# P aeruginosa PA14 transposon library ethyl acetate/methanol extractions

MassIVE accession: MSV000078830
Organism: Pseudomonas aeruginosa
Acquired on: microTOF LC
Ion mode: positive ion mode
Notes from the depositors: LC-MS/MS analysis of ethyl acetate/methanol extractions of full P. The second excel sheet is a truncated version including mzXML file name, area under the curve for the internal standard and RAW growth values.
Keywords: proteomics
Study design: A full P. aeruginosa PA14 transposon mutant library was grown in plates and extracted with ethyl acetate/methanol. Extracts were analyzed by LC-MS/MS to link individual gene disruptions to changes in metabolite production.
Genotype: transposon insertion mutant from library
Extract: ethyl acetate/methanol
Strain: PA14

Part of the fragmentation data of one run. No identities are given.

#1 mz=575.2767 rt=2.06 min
120.0818 55
139.1082 18
185.1562 18
215.1295 21
217.1300 86
226.1236 29
229.1531 23
230.1150 59
231.1167 29
234.1152 29
244.1361 43
245.1291 62
313.1591 29
314.1436 36
324.1780 21
330.1543 18
331.1548 59
332.1651 20
348.6598 16
428.2113 100
429.2214 41
470.2362 23

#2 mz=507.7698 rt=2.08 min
110.0701 23
181.0984 11
191.0857 16
199.1035 12
207.1234 13
208.1051 21
209.0844 14
217.1179 100
218.1219 11
226.1167 14
235.1163 16
246.1213 14
266.1280 33
314.1698 55
328.1763 11
345.1639 22
346.1500 25
363.1787 26
473.2304 11
474.2068 28
475.2209 12
491.2324 11

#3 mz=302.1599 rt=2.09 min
70.0626 100
72.0811 26
84.0449 17
98.0616 24
109.0787 14
130.0455 30
136.0748 69
137.0811 16
141.0697 12
147.0706 15
161.0516 14
169.1294 84
197.1264 65
211.0759 15
215.1151 14
223.0811 11
227.1029 31
233.1292 60
234.1300 11
244.1284 32
261.1234 18
283.1088 11

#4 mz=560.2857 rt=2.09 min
140.0686 4
141.0715 3
142.0860 3
159.0731 3
168.0644 5
185.0972 3
199.1101 2
203.1016 24
204.1046 5
217.1187 100
218.1222 10
231.0967 42
232.1050 2
245.1154 4
312.1930 2
330.2081 5
344.1872 4

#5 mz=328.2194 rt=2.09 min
70.0642 22
101.0762 8
146.0258 7
155.1133 10
159.0598 6
165.1101 11
169.1291 10
173.0447 10
180.1084 7
181.0917 25
183.1517 21
185.1648 6
208.1055 16
209.1086 9
213.1258 35
215.1382 39
229.1563 100
230.1622 12
251.1503 8
288.1287 7
321.1893 10
322.1765 10

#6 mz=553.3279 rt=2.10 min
147.0744 14
183.1452 9
211.1418 21
212.1039 9
213.1083 2
227.1049 6
229.1479 6
230.1111 3
231.0942 3
244.1295 100
245.1333 13
292.2091 3
310.2104 4
322.1329 4
326.2009 2
343.1943 3
407.2572 3
440.2495 3

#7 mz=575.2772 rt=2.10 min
120.0837 24
126.0531 23
169.1677 12
198.1166 19
216.0974 28
217.1300 68
218.1297 17
226.1181 35
234.1146 20
244.1244 23
245.1284 42
273.1169 12
288.0746 13
301.0816 15
314.1477 21
323.1689 23
330.6756 14
331.1618 100
332.1663 17
382.6696 15
428.2123 85
557.2286 13

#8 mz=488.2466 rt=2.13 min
70.0623 42
98.0553 21
109.0454 13
120.0789 16
122.0234 18
147.0753 42
201.1155 16
217.1293 48
218.1391 18
227.1125 13
229.1482 20
244.1289 91
245.1216 66
246.0949 13
268.1699 13
296.1471 14
341.1822 100
342.1814 13
377.1410 20
387.2218 13
419.1881 16
470.2880 19

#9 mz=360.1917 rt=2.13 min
70.0623 10
86.0983 11
120.0808 16
132.1019 10
140.1476 12
153.0956 18
155.0340 13
166.1224 10
168.0503 13
175.1220 9
181.0668 23
183.1453 16
184.0649 9
187.1041 9
197.0951 11
199.0688 9
209.0567 13
229.1527 100
230.1553 16
243.1638 9
269.1496 9
284.2038 12

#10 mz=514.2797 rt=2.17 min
73.0819 11
102.0528 13
143.9997 12
155.0776 30
169.1366 30
187.0727 30
197.1227 34
242.9257 13
243.1370 28
244.1308 16
246.1353 11
254.1465 17
256.1246 23
268.1575 12
272.1176 13
284.1271 61
303.1428 15
318.1654 17
383.1816 19
384.1844 11
397.2163 13
415.2156 100

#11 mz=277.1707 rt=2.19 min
70.0628 46
84.0437 17
86.0941 29
98.0589 9
100.0751 6
126.0577 6
130.0495 26
134.0948 5
137.0701 11
147.0766 24
151.1253 6
169.1332 73
170.1373 9
183.1487 75
184.1499 7
194.1243 12
197.1304 10
211.1444 100
212.1431 7
227.1003 25
244.1309 15
264.2104 16

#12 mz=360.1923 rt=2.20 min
70.0571 11
86.0924 10
104.0500 15
116.0708 12
124.0739 6
132.1020 6
153.1030 5
155.1135 10
180.1086 8
181.0956 12
190.0980 6
197.1280 6
199.1049 10
201.1236 18
217.1385 7
229.1544 100
230.1579 11
244.1291 6
247.1069 6
248.1140 8
299.0943 7
312.1850 8

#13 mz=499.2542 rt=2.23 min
110.0729 23
129.1008 14
155.0837 23
181.0997 16
191.0812 37
199.1048 26
205.0882 14
209.0895 12
217.1199 100
218.1234 13
229.1525 17
286.1737 14
302.1356 65
305.1323 12
314.1687 60
346.1478 39
363.1707 20
384.1550 15
392.6595 12
446.2115 26
474.2120 73
475.2253 18

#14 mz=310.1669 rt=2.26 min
70.0641 38
84.0784 25
98.0615 6
104.0526 22
120.0817 28
125.0697 7
129.1066 11
130.0859 7
131.0854 6
147.1109 38
209.1264 16
217.1327 67
218.1388 7
219.1344 10
221.0766 7
226.1532 33
227.1293 7
244.1649 100
245.1604 27
300.1617 21
301.1760 8
302.1663 6

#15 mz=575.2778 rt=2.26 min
70.0639 9
120.0818 23
126.0553 10
175.0857 10
198.1242 11
203.0836 7
216.0997 12
217.1317 100
218.1349 8
226.1148 23
234.1090 11
244.1275 8
245.1304 54
246.1330 8
314.1335 11
331.1613 71
332.1698 9
342.1816 9
428.2145 91
429.2170 31
430.2188 6
470.2465 11

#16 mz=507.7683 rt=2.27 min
110.0677 20
155.0941 21
181.0997 35
209.1042 24
217.1183 100
218.1275 19
229.1534 18
235.1189 20
237.1209 24
238.1278 16
246.1226 33
266.1198 44
286.1411 24
314.1744 51
315.1714 30
328.1738 34
345.1643 34
346.1494 36
363.1765 68
446.2108 33
473.2226 30
474.2096 38

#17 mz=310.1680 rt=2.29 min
70.0636 25
84.0793 10
85.0801 5
101.1081 3
104.0502 9
105.0500 5
120.0790 27
125.0739 6
129.1021 18
130.0838 20
147.1117 50
148.1113 5
153.1038 6
181.0989 5
209.1273 6
217.1346 54
218.1353 5
226.1540 11
227.1380 7
244.1658 100
245.1515 4
300.1705 17

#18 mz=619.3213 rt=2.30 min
104.0533 10
120.0833 7
129.1039 6
147.1099 17
201.1052 8
217.1326 25
226.1473 13
229.1008 11
229.1768 6
230.1041 7
244.1654 100
245.1341 18
246.1313 6
358.1613 16
376.1696 30
377.1611 8
391.2388 23
419.2267 6
488.2835 11
489.2944 7
529.1675 6
601.3142 14

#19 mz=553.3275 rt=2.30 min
125.0714 8
130.0511 5
147.0767 9
183.1469 20
211.1430 29
212.1012 37
213.0986 5
229.1528 34
230.1130 21
244.1299 100
245.1275 10
264.2050 4
309.1435 12
310.2162 5
325.1826 8
326.1795 7
329.1857 5
340.1424 6
342.2157 4
343.1877 4
440.2480 6
553.3242 6

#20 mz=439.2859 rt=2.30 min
86.0923 10
104.0518 12
116.0705 20
126.0553 9
151.0909 9
177.1351 11
183.1501 100
184.1457 13
197.1240 16
208.0807 9
211.1421 93
212.1354 10
213.1219 14
217.1218 23
229.1534 77
230.1525 11
244.1685 9
245.1336 9
262.0646 10
326.2075 65
327.2043 14
373.1897 11

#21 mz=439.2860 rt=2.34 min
86.0923 14
110.0661 7
126.0613 8
137.0783 7
158.0922 7
183.1483 75
211.1433 100
212.1471 15
213.1237 23
217.1141 8
226.1133 11
229.1539 83
230.1449 9
234.0662 7
240.1219 7
264.1484 8
288.1503 9
306.1412 9
324.2296 10
326.2083 77
395.1388 7
402.9184 8

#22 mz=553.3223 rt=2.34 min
70.0630 4
147.0721 3
167.0822 6
169.1238 5
183.1477 7
184.1135 5
197.1252 4
211.1404 8
212.1054 8
213.0896 12
229.1543 42
230.1143 100
231.1159 9
244.1285 23
245.1182 7
267.1268 3
309.1392 8
310.1418 3
325.1872 11
326.1937 5
423.2171 3
440.2439 5

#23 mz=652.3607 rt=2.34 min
147.0675 11
181.1017 16
189.1474 14
208.1072 21
213.1570 21
217.1194 35
226.1169 23
227.0975 16
234.1345 11
244.1308 28
249.1340 14
264.1327 12
296.1579 10
307.0837 13
314.1698 100
315.1729 17
322.1744 17
339.2048 30
419.2313 13
436.2568 18
472.2475 11
634.3359 14

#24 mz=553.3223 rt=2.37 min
147.0753 7
167.0810 7
169.1346 5
183.1455 13
195.0691 6
211.1437 19
212.1055 24
229.1543 100
230.1518 11
239.1428 7
244.1329 16
245.1234 8
267.1397 6
307.1795 5
309.1463 10
310.1501 9
325.1818 11
326.1687 6
343.2068 6
440.2564 14
441.2423 5
553.3290 6

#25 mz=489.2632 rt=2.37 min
70.0611 18
86.0924 16
116.0707 12
136.0738 45
183.1490 53
189.0798 9
201.1246 8
211.1429 87
212.1428 16
213.1223 9
217.1345 25
229.1676 9
233.1261 100
244.1291 11
245.1321 25
261.1233 65
263.1385 18
279.1365 42
280.0955 8
374.2164 12
376.1878 13
376.7451 8

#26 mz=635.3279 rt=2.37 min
70.0624 12
170.0976 9
195.1047 12
196.0625 10
209.0871 15
212.0945 8
217.1227 33
218.1218 10
227.0977 9
229.1625 11
252.1616 8
259.0864 9
268.1643 8
269.1472 7
277.0892 10
296.1666 11
309.1539 8
314.1697 100
315.1691 40
360.1909 10
391.2328 10
427.2659 8

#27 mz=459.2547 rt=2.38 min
74.0605 10
98.0553 9
99.0614 15
169.1366 12
170.1364 19
191.0835 13
195.1096 15
197.1246 49
200.1405 15
205.0997 16
213.1256 10
229.1555 30
230.1529 17
243.1341 11
244.1390 9
245.1160 14
263.1412 88
264.1418 9
312.1760 11
357.3181 10
360.1957 100
409.1093 12

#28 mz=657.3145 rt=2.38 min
102.0527 35
132.0946 41
155.0840 36
201.1246 36
230.1196 79
235.0915 47
274.1576 51
298.1657 59
314.1638 51
315.1790 62
320.1892 41
340.1900 38
341.1611 50
362.1689 68
459.2385 48
491.2426 41
510.2726 48
556.2749 100
557.2742 59
595.3327 43
613.3076 74
639.2990 36

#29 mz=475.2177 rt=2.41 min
84.0758 7
121.0817 7
133.0634 8
136.0802 7
137.9978 6
156.0834 7
159.0840 6
171.0759 26
183.1478 12
198.1705 7
214.1518 6
219.0808 18
229.1536 100
230.1604 21
235.1371 11
237.1287 7
242.0974 7
246.1977 9
279.1225 8
346.6868 7
380.1800 7
397.1562 7

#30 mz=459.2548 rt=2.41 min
70.0644 15
98.0586 6
138.0502 6
169.1315 23
195.1157 9
197.1292 11
217.1168 6
218.1392 6
226.1202 7
239.0663 6
243.1341 13
244.1589 8
245.1360 8
263.1407 100
264.1405 29
288.7350 6
300.0786 6
326.1706 6
348.1868 8
357.2028 7
360.1936 62
361.1955 18

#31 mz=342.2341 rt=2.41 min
70.0656 11
71.0689 7
84.0466 8
86.0959 11
107.0446 6
110.0871 7
132.0946 6
140.1401 7
147.1217 7
158.0966 7
167.1344 6
184.1515 9
191.0394 7
193.1331 7
197.1354 8
209.1305 6
225.1519 6
229.1550 100
230.1045 6
231.1565 8
296.1310 8
319.1065 6

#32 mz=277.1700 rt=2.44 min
70.0661 46
86.0957 51
122.0586 32
123.0606 21
125.0718 29
161.0517 15
167.0804 95
168.0803 16
183.1489 100
184.1056 51
194.1055 20
195.0746 76
197.0594 17
206.1729 15
211.1461 35
212.1049 85
213.1070 21
229.1565 44
239.1392 32
248.1491 17
264.1382 22
267.1415 15

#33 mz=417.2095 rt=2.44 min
101.0698 8
116.0666 10
120.0773 7
126.0769 7
127.0855 32
128.0889 9
155.0805 100
156.0828 25
157.1219 7
188.0693 8
211.1448 8
217.1367 7
218.0946 9
240.1121 9
241.1305 7
262.1342 7
265.0141 7
274.1521 13
278.1862 7
289.0058 7
323.2302 8
397.1689 9

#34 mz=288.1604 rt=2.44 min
70.0624 12
81.0412 11
86.0937 30
93.0402 11
95.0864 12
110.0728 100
116.0707 23
130.0688 13
132.0580 12
138.0652 14
155.0390 17
159.0598 14
174.0608 12
178.1295 20
191.1099 11
206.1271 32
223.1515 40
226.1668 12
229.1563 16
235.0719 20
251.1301 11
253.1139 11

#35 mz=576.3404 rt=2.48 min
110.0729 22
116.0740 11
178.1389 36
183.1467 31
209.1581 9
211.1438 88
212.1462 12
223.1542 100
229.1490 15
247.1258 9
251.1510 53
252.1444 14
304.1975 9
326.2023 35
329.1126 9
344.1869 11
433.3213 9
439.2914 9
461.2826 12
462.2892 9
466.2602 9
576.3318 20

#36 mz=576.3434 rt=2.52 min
110.0660 23
138.0724 9
178.1340 12
179.1342 5
183.1479 43
211.1413 55
214.1281 5
216.1381 6
223.1544 76
224.1629 6
229.1537 16
230.1475 5
251.1490 100
252.1541 9
326.2072 32
331.1677 5
332.6601 5
373.1280 5
433.2942 5
439.3014 5
461.2826 9
520.7988 7

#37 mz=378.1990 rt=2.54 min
70.0660 27
86.0946 37
97.0730 11
125.0703 14
151.0596 10
153.0639 15
157.0592 43
166.0836 19
167.0804 65
175.0696 33
183.1462 13
184.1068 18
195.0767 26
201.1262 30
203.0666 30
212.1057 25
213.0755 16
229.1536 100
239.1251 10
282.1029 14
309.1513 32
316.1565 13

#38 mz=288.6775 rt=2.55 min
70.0615 32
83.0573 17
86.0935 18
93.0421 8
95.0601 9
110.0707 100
111.0691 16
116.0728 20
138.0650 15
162.1129 6
165.1542 7
178.1325 69
179.1365 13
180.1012 7
206.1301 6
218.1295 6
220.0920 8
221.1524 7
223.1524 85
224.1581 12
226.0898 8
251.1455 20

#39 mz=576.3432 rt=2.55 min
110.0734 41
116.0731 7
117.0753 11
178.1337 22
183.1475 82
184.1520 7
206.1239 7
211.1425 74
212.1415 13
213.1459 6
223.1550 100
229.1550 9
251.1494 99
252.1506 26
263.1389 10
324.2354 11
326.2071 47
433.2796 10
439.2840 14
462.2297 9
490.7844 7
501.8035 7

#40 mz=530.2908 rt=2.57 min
70.0644 10
120.0747 6
127.0844 7
155.0787 18
168.0585 4
169.0930 4
181.1020 4
183.1474 5
217.1292 9
218.1390 6
229.1552 100
230.1548 13
233.0726 5
240.1712 4
245.1283 5
257.1279 4
258.0969 4
284.1429 5
286.1739 17
302.1494 6
383.2299 14
393.2179 7

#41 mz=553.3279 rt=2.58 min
96.0771 6
120.0807 7
183.1437 20
184.1053 10
195.1027 6
199.0956 6
200.1445 13
205.0577 8
211.1382 21
229.1540 84
244.1339 9
245.1058 6
303.1644 6
309.1424 6
325.1783 10
326.2071 100
327.2096 20
439.1925 8
439.3083 8
440.2554 9
497.2024 7
519.1861 7

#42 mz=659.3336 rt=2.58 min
141.1022 18
169.0965 21
199.1091 8
211.1464 8
218.1411 7
227.1059 43
229.1227 13
245.1339 8
247.1329 7
274.0869 6
316.1713 8
326.2014 11
344.1825 100
345.1805 10
375.1360 6
413.2131 6
471.2333 7
491.2556 8
557.2735 5
575.3081 6
631.2791 6
657.3280 9

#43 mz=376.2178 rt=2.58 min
70.0653 5
116.0706 5
120.0814 32
126.0625 4
134.0725 5
157.0483 4
158.0404 4
183.1477 12
184.1254 4
196.0851 6
204.0457 4
217.1318 13
229.1533 100
230.1544 15
241.1403 5
260.2210 4
309.1536 4
317.1394 4
329.6562 4
333.1722 5
348.0765 5
366.1067 4

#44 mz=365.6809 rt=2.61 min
70.0654 14
84.0791 10
94.0635 6
104.0519 6
120.0807 22
121.0886 6
122.0556 9
129.1007 13
130.0856 16
139.0823 11
147.1110 21
167.0807 53
203.1089 6
209.1248 7
217.1277 11
228.0686 8
244.1659 100
245.1310 14
257.0915 9
270.1228 7
311.1292 7
353.1729 7

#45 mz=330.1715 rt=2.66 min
70.0635 44
71.0689 14
72.0772 12
84.0422 29
102.0525 13
118.0833 15
120.0793 68
132.0798 14
141.1017 73
145.0875 11
151.0855 11
152.0880 11
169.0960 67
183.1088 26
199.1107 14
217.1325 100
227.1017 20
245.1289 47
270.1619 48
271.1609 17
288.1742 16
298.1526 66

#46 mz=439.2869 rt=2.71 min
70.0603 11
86.0967 12
116.0722 7
183.1489 86
184.1660 8
185.1537 6
195.1225 6
210.1087 6
211.1444 74
213.1173 8
229.1541 100
230.1595 11
233.1562 7
263.1186 8
272.1338 6
324.2359 8
326.2073 75
327.2095 9
340.1429 6
371.2104 6
381.6728 6
394.1936 13

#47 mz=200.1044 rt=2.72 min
103.0531 5
105.0361 6
116.0573 4
130.0580 5
131.0709 4
144.0378 5
156.0815 8
156.9686 6
158.0620 8
159.0653 62
159.1322 5
160.0706 6
162.0481 11
167.0726 6
168.0839 9
172.0711 40
173.0840 10
174.9618 4
177.0590 4
184.0761 90
185.0849 25
200.1068 100

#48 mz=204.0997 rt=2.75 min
105.0297 12
127.0523 6
130.0587 13
131.0711 6
145.0802 12
146.0569 8
147.0678 10
153.0485 14
158.0611 16
159.0658 100
160.0736 28
161.0761 8
162.0536 5
170.0562 12
172.0720 35
173.0785 11
174.0824 6
175.0632 13
182.9772 7
202.1164 35

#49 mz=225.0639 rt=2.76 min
125.0343 5
146.0646 5
152.0400 4
171.1052 8
174.9789 5
179.0595 100
180.0641 35
183.1583 7
196.0855 7
197.0689 17
198.0810 5
207.0557 51
208.0629 11
210.0536 5

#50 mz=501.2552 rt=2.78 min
70.0646 7
136.0742 19
155.0807 43
183.1474 42
204.1381 11
213.0884 37
217.1321 30
230.1132 100
233.1278 21
234.1269 7
240.1700 10
245.1289 20
252.1364 21
253.1359 7
261.1251 28
273.1238 7
301.1910 16
329.1904 8
337.2223 32
338.2269 7
365.2243 7
408.1907 7

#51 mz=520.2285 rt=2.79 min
259.1285 7
276.1276 7
310.1555 10
332.6724 10
339.1679 20
387.6736 8
390.1572 9
391.6895 22
392.2094 8
394.2002 31
394.6957 9
416.1660 7
422.2000 14
463.2198 14
463.7040 9
475.4551 7
475.7253 100
476.2278 30
502.7185 8
511.7160 19
512.2310 8
512.7291 15

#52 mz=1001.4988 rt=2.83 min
183.1478 29
230.1115 46
233.1270 26
245.1284 15
252.1407 17
261.1246 32
268.1700 13
337.2218 100
338.2310 20
365.2166 40
390.1806 14
408.1889 14
434.2562 16
440.2500 23
462.2682 20
505.2362 19
512.2821 12
594.3240 69
595.3265 24
596.3224 13
772.4017 33
1001.5117 44

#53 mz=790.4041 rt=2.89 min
120.0807 6
136.0726 9
155.0776 9
217.1405 7
229.1546 54
233.1219 20
234.1441 6
244.1586 7
245.1250 10
261.1258 18
269.1540 10
270.1396 11
286.1826 10
337.2167 9
383.2313 100
384.2262 9
385.2422 13
408.1909 21
529.7250 7
530.3102 6
587.3101 8
790.4135 16

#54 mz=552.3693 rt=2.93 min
70.0645 11
71.0635 7
138.0501 8
167.1508 8
176.1102 8
183.1479 35
184.1513 9
211.1472 62
212.1508 8
217.0953 8
229.1525 100
230.1586 18
244.1260 9
267.1246 8
270.1648 9
279.1330 9
308.1537 7
324.2330 24
337.1398 8
337.2294 7
366.1067 9
465.2972 7

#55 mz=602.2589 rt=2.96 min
116.0716 12
167.0776 35
195.0867 11
217.1323 100
218.1354 22
219.1663 10
243.0866 10
245.1283 37
246.1359 23
257.0907 15
263.1403 23
268.1255 9
285.1284 9
306.1572 9
340.1328 47
340.4207 9
341.1355 13
360.1913 29
361.1914 14
446.2199 10
511.7187 10
576.2562 11

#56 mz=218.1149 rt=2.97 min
92.0590 6
129.0572 6
130.0678 12
131.0708 10
147.0662 5
152.0090 7
154.0671 5
157.0882 4
158.0582 36
159.0673 100
161.0758 7
162.0532 22
172.0760 5
173.0781 7
175.0621 11
176.0698 17
183.0889 5
184.0682 5
186.0881 8
200.1042 5
201.1153 4
218.1170 41

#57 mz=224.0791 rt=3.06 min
120.0455 2
128.0452 2
152.0463 11
153.0454 4
170.0664 3
171.0555 7
171.9141 2
179.0591 100
180.0632 13
181.0696 6
185.0515 2
196.0803 4
197.0669 8
207.0531 28
208.0558 3

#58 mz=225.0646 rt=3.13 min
116.9788 6
128.0527 6
138.9578 7
150.0429 5
152.0535 8
153.0450 7
170.0592 16
171.0548 5
178.0299 23
179.0610 100
180.0622 32
184.0613 4
184.9739 5
197.0688 7
207.0540 64
208.0582 8
225.0645 21

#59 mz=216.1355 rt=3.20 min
77.0351 5
119.9688 3
130.0620 7
131.0706 4
144.0374 4
158.0579 10
159.0656 87
160.0678 9
162.0640 3
172.0708 6
173.0838 8
173.9931 4
174.0756 3
176.1353 5
177.0331 3
186.0708 3
200.0588 4
216.1384 100

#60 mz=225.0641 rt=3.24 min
77.0350 4
120.0423 7
121.0987 7
128.0524 6
134.0426 4
143.0522 6
146.0639 5
152.0506 6
153.0453 12
154.0589 6
159.0650 9
170.0638 11
171.0627 5
178.1202 6
179.0598 100
180.0651 29
181.0701 15
183.0868 5
197.0729 9
207.0543 64
208.0440 11
225.0610 24
